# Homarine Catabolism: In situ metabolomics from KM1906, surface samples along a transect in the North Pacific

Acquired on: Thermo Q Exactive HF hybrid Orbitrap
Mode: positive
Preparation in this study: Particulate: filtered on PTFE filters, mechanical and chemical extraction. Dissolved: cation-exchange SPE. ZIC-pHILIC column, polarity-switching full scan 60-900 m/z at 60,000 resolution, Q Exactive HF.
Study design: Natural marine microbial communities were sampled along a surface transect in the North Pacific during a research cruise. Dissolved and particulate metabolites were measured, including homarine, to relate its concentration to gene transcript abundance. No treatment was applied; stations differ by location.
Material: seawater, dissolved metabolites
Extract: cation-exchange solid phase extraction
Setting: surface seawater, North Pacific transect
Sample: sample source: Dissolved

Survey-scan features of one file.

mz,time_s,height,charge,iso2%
289.925,855,2.1e4,-,-
205.947,855,2.1e4,-,-
576.833,855,2.0e4,-,-
224.979,855,1.8e4,-,-
254.916,855,1.8e4,-,-
311.907,855,1.6e4,-,-
436.343,855,1.5e4,-,-
93.070,855,1.5e4,-,-
229.199,855,1.5e4,-,-
451.928,855,1.4e4,-,-
184.949,856,4.1e4,-,-
618.805,856,2.5e4,-,-
166.916,856,2.3e4,-,-
354.027,856,1.9e4,-,-
295.973,856,1.9e4,-,-
111.117,856,1.6e4,-,-
179.064,856,1.6e4,-,-
493.900,856,1.5e4,-,-
284.870,857,6.3e4,-,-
300.928,857,3.4e4,-,-
306.852,857,1.9e4,-,-
540.827,857,1.6e4,-,-
404.819,858,2.6e4,-,-
101.035,858,1.5e4,-,-
300.844,858,1.5e4,-,-
116.082,858,1.5e4,-,-
202.997,859,1.6e4,-,-
338.924,860,4.2e4,-,-
297.897,860,3.1e4,-,-
278.862,860,4.5e4,-,-
158.913,860,3.3e4,-,-
460.815,860,2.5e4,-,-
82.053,860,1.8e4,-,-
166.015,861,5.4e4,-,-
412.891,861,3.0e4,-,-
176.962,861,2.6e4,-,-
261.943,861,2.0e4,-,-
195.088,861,1.8e4,-,-
198.934,861,1.7e4,-,-
139.075,861,1.7e4,-,-
139.979,861,1.6e4,-,-
140.107,861,1.5e4,-,-
261.143,861,1.5e4,-,-
377.882,862,5.7e4,-,-
141.114,862,4.3e4,-,-
259.929,862,2.3e4,-,-
251.985,862,2.0e4,-,-
120.957,862,1.6e4,-,-
140.143,862,1.6e4,-,-
198.944,862,1.6e4,-,-
565.898,862,1.6e4,-,-
240.906,863,6.4e4,-,-
179.010,863,4.7e4,-,-
717.909,863,4.6e4,-,-
445.949,863,2.8e4,-,-
333.969,863,2.7e4,-,-
612.825,863,2.5e4,-,-
281.008,863,2.3e4,-,-
335.910,863,2.2e4,-,-
211.005,863,2.1e4,-,-
375.930,863,1.8e4,-,-
141.047,863,1.6e4,-,-
227.284,863,1.6e4,-,-
243.992,863,1.5e4,-,-
482.965,864,7.7e4,-,-
602.915,864,7.2e4,-,-
292.942,864,4.5e4,-,-
712.953,864,4.2e4,-,-
366.909,864,4.0e4,-,-
607.870,864,3.6e4,-,-
144.934,864,3.0e4,-,-
722.864,864,2.8e4,-,-
135.024,864,1.9e4,-,-
340.348,864,1.8e4,-,-
827.947,864,1.7e4,-,-
153.957,864,1.5e4,-,-
597.959,865,7.5e4,-,-
363.016,865,6.9e4,-,-
235.951,865,6.3e4,-,-
604.911,865,2.0e4,-,-
714.951,865,2.0e4,-,-
157.122,865,1.9e4,-,-
209.154,865,1.8e4,-,-
230.175,865,1.8e4,-,-
606.809,865,1.7e4,-,-
596.898,865,1.6e4,-,-
227.201,865,1.5e4,-,-
447.347,865,1.5e4,-,-
685.846,865,1.4e4,-,-
707.998,866,2.9e4,-,-
599.955,866,1.9e4,-,-
716.847,866,1.8e4,-,-
330.954,866,1.7e4,-,-
380.885,866,1.6e4,-,-
711.892,866,1.5e4,-,-
174.113,866,1.4e4,-,-
371.865,867,2.9e4,-,-
601.853,867,2.5e4,-,-
166.050,867,2.0e4,-,-
250.018,867,1.8e4,-,-
360.180,867,1.5e4,-,-
223.977,868,6.0e4,-,-
487.921,868,6.0e4,-,-
230.995,868,5.5e4,-,-
593.004,868,4.1e4,-,-
478.010,868,4.1e4,-,-
470.881,868,2.1e4,-,-
675.937,868,1.9e4,-,-
560.942,868,1.8e4,-,-
215.961,868,1.7e4,-,-
216.160,868,1.7e4,-,-
251.991,869,6.2e4,-,-
481.904,869,3.1e4,-,-
402.867,869,2.0e4,-,-
161.059,869,1.9e4,-,-
727.819,869,1.7e4,-,-
440.993,869,1.5e4,-,-
218.975,870,6.2e4,-,-
492.876,870,4.0e4,-,-
486.859,870,3.5e4,-,-
491.815,870,2.0e4,-,-
254.973,870,1.9e4,-,-
121.101,870,1.6e4,-,-
451.928,870,1.5e4,-,-
502.787,871,2.4e4,-,-
407.936,871,1.7e4,-,-
384.833,871,1.6e4,-,-
285.964,872,7.0e4,-,-
264.884,872,3.7e4,-,-
417.847,872,3.2e4,-,-
303.915,872,2.1e4,-,-
241.004,872,1.8e4,-,-
170.154,872,1.7e4,-,-
130.061,872,1.5e4,-,-
497.831,873,2.4e4,-,-
450.904,873,2.2e4,-,-
236.985,873,2.2e4,-,-
401.870,873,1.5e4,-,-
405.913,874,2.6e4,-,-
398.812,874,1.8e4,-,-
217.941,874,1.4e4,-,-
260.001,875,7.5e4,-,-
340.865,875,5.1e4,-,-
373.950,875,3.7e4,-,-
319.880,875,2.5e4,-,-
244.024,875,2.4e4,-,-
284.870,876,7.4e4,-,-
239.923,876,4.4e4,-,-
300.928,876,4.2e4,-,-
576.833,876,3.0e4,-,-
618.804,876,2.5e4,-,-
234.134,876,2.3e4,-,-
354.051,876,2.2e4,-,-
299.932,876,1.7e4,-,-
198.896,876,1.7e4,-,-
354.027,876,1.6e4,-,-
124.042,876,1.6e4,-,-
205.947,876,1.6e4,-,-
341.862,876,1.4e4,-,-
204.913,877,6.9e4,-,-
240.956,877,6.0e4,-,-
224.979,877,2.1e4,-,-
238.889,877,2.1e4,-,-
223.945,877,1.9e4,-,-
493.900,877,1.6e4,-,-
378.906,877,4.6e4,-,-
338.885,877,2.5e4,-,-
442.860,877,2.0e4,-,-
306.852,877,1.9e4,-,-
166.916,877,1.9e4,-,-
360.868,877,1.8e4,-,-
295.973,877,1.7e4,-,-
169.086,877,1.7e4,-,-
497.859,877,1.6e4,-,-
498.856,878,5.7e4,1,18
420.877,878,4.8e4,-,-
342.900,878,2.5e4,-,-
520.838,878,2.0e4,-,-
136.076,878,1.7e4,-,-
416.374,878,1.5e4,-,-
144.081,879,1.9e4,-,-
136.112,879,1.6e4,-,-
97.051,879,1.4e4,-,-
158.096,879,1.4e4,-,-
105.043,880,4.9e4,-,-
313.996,880,3.6e4,-,-
270.885,880,1.5e4,-,-
377.909,880,1.5e4,-,-
107.061,881,1.5e4,-,-
73.077,882,1.8e4,-,-
421.876,882,1.4e4,-,-
124.042,883,1.7e4,-,-
294.952,885,5.5e4,-,-
66.035,885,1.5e4,-,-
356.881,886,3.8e4,-,-
202.180,886,1.5e4,-,-
333.056,886,1.5e4,-,-
122.060,887,1.9e4,-,-
202.933,887,1.6e4,-,-
178.986,888,2.4e4,-,-
556.843,888,1.7e4,-,-
75.094,888,1.7e4,-,-
360.180,888,1.6e4,-,-
314.147,888,1.6e4,-,-
157.122,888,1.4e4,-,-
392.960,889,2.9e4,-,-
470.938,889,2.1e4,-,-
268.250,889,1.7e4,-,-
227.284,889,1.7e4,-,-
480.860,889,1.5e4,-,-
230.916,889,1.5e4,-,-
129.091,889,1.5e4,-,-
208.935,890,2.6e4,-,-
186.953,891,2.4e4,-,-
357.099,891,1.7e4,-,-
423.869,892,1.7e4,-,-
88.022,892,1.7e4,-,-
452.881,893,2.1e4,-,-
296.918,893,1.7e4,-,-
249.185,893,1.5e4,-,-
334.090,893,1.8e4,-,-
66.035,893,1.5e4,-,-
261.144,894,1.6e4,-,-
119.086,894,1.4e4,-,-
89.108,895,5.1e4,-,-
207.018,895,1.9e4,-,-
476.891,896,2.1e4,-,-
547.916,896,1.7e4,-,-
162.985,896,1.5e4,-,-
108.045,896,1.4e4,-,-
200.968,897,1.9e4,-,-
73.065,897,1.7e4,-,-
477.869,898,2.1e4,-,-
149.096,898,1.5e4,-,-
213.278,898,1.4e4,-,-
77.039,899,3.5e4,-,-
578.868,899,2.3e4,-,-
288.290,899,1.5e4,-,-
506.853,900,1.6e4,-,-
143.011,901,1.5e4,-,-
144.081,904,1.6e4,-,-
398.913,905,2.8e4,-,-
335.978,905,2.6e4,-,-
378.863,905,2.4e4,-,-
582.839,905,2.1e4,-,-
242.907,905,1.6e4,-,-
139.988,906,2.6e4,-,-
421.874,906,1.6e4,-,-
228.105,906,1.5e4,-,-
193.002,907,2.0e4,-,-
460.855,908,1.6e4,-,-
214.984,908,1.8e4,-,-
468.942,908,1.5e4,-,-
103.087,909,2.3e4,-,-
502.881,909,1.9e4,-,-
342.107,909,1.5e4,-,-
147.080,910,1.6e4,-,-
229.199,912,1.5e4,-,-
357.973,913,1.9e4,-,-
109.065,913,1.7e4,-,-
88.022,913,1.4e4,-,-
151.097,914,1.9e4,-,-
241.059,914,1.5e4,-,-
473.898,915,2.4e4,-,-
556.843,915,1.7e4,-,-
360.181,915,1.5e4,-,-
358.201,915,1.5e4,-,-
457.880,916,2.8e4,-,-
289.249,916,1.5e4,-,-
357.099,916,1.5e4,-,-
124.041,917,1.9e4,-,-
156.077,917,1.6e4,-,-
227.279,917,1.5e4,-,-
315.301,917,1.4e4,-,-
475.894,918,2.9e4,-,-
170.154,918,1.6e4,-,-
499.894,918,1.4e4,-,-
656.845,919,1.9e4,-,-
208.127,919,1.8e4,-,-
230.248,919,1.6e4,-,-
111.117,922,1.6e4,-,-
90.056,922,1.4e4,-,-
479.864,925,2.9e4,-,-
121.101,925,1.4e4,-,-
172.133,927,1.6e4,-,-
85.051,928,4.7e4,-,-
137.057,928,2.4e4,-,-
144.081,928,2.4e4,-,-
70.041,928,1.7e4,-,-
249.185,928,1.5e4,-,-
412.890,928,1.5e4,-,-
77.039,929,3.8e4,-,-
250.051,929,3.1e4,-,-
123.056,929,2.7e4,-,-
435.951,929,2.0e4,-,-
227.282,929,1.9e4,-,-
136.076,929,1.5e4,-,-
108.056,929,1.4e4,-,-
97.051,930,2.1e4,-,-
159.022,930,1.9e4,-,-
261.144,930,1.9e4,-,-
189.114,930,1.9e4,-,-
86.097,930,1.8e4,-,-
107.061,930,1.7e4,-,-
202.180,930,1.5e4,-,-
506.853,930,1.5e4,-,-
149.060,931,4.7e4,-,-
120.056,931,4.0e4,-,-
279.903,931,2.4e4,-,-
369.135,931,1.8e4,-,-
101.108,931,1.7e4,-,-
170.154,931,1.7e4,-,-
173.081,931,1.5e4,-,-
72.045,931,1.4e4,-,-
157.123,933,2.0e4,-,-
135.067,933,1.5e4,-,-
294.973,934,2.0e4,-,-
124.041,934,1.9e4,-,-
274.894,934,1.6e4,-,-
241.003,934,1.4e4,-,-
60.058,935,3.1e4,-,-
140.107,937,1.5e4,-,-
96.056,939,4.0e4,-,-
227.278,939,1.5e4,-,-
105.070,939,1.4e4,-,-
195.088,939,1.5e4,-,-
484.871,939,1.4e4,-,-
124.041,941,1.4e4,-,-
390.964,942,3.4e4,-,-
402.885,943,3.4e4,-,-
179.064,943,1.5e4,-,-
130.061,943,1.4e4,-,-
604.821,944,1.5e4,-,-
140.143,944,1.5e4,-,-
378.863,945,1.8e4,-,-
284.295,945,1.5e4,-,-
333.056,945,1.4e4,-,-
323.910,947,2.4e4,-,-
416.373,947,1.9e4,-,-
303.903,947,1.7e4,-,-
552.871,948,3.0e4,-,-
480.859,949,1.6e4,-,-
82.053,950,1.5e4,-,-
469.939,952,6.0e4,-,-
379.902,952,1.6e4,-,-
261.121,953,2.3e4,-,-
227.282,953,1.5e4,-,-
127.087,954,1.7e4,-,-
518.902,955,2.4e4,-,-
153.077,955,2.0e4,-,-
468.942,955,1.6e4,-,-
157.122,955,1.5e4,-,-
338.870,956,2.1e4,-,-
172.097,956,1.7e4,-,-
660.817,956,1.5e4,-,-
334.090,957,1.9e4,-,-
581.842,957,1.6e4,-,-
212.165,957,1.5e4,-,-
458.913,958,1.4e4,-,-
95.025,959,6.3e4,-,-
381.881,959,1.9e4,-,-
141.051,960,4.4e4,-,-
77.039,961,4.4e4,-,-
139.050,961,1.5e4,-,-
107.061,961,1.4e4,-,-
133.097,965,3.2e4,-,-
362.929,966,2.3e4,-,-
124.042,966,1.9e4,-,-
192.138,966,1.4e4,-,-
77.039,967,3.5e4,-,-
241.003,967,1.4e4,-,-
393.958,968,2.1e4,-,-
379.902,968,1.7e4,-,-
227.278,968,1.6e4,-,-
109.076,968,1.5e4,-,-
162.907,969,4.2e4,-,-
447.347,969,1.5e4,-,-
324.907,969,1.4e4,-,-
240.884,969,2.1e4,-,-
93.045,970,2.0e4,-,-
506.853,970,1.7e4,-,-
216.160,970,1.5e4,-,-
211.170,970,1.4e4,-,-
422.870,971,5.1e4,-,-
573.913,971,1.5e4,-,-
444.895,972,2.0e4,-,-
100.051,972,1.4e4,-,-
184.889,973,4.2e4,-,-
178.123,974,1.7e4,-,-
179.064,974,1.5e4,-,-
596.879,975,2.1e4,-,-
480.860,976,1.8e4,-,-
266.915,976,1.6e4,-,-
143.011,976,1.4e4,-,-
383.877,977,1.7e4,-,-
172.133,977,1.6e4,-,-
504.862,978,2.6e4,-,-
440.906,978,2.3e4,-,-
101.079,978,1.6e4,-,-
476.891,980,2.5e4,-,-
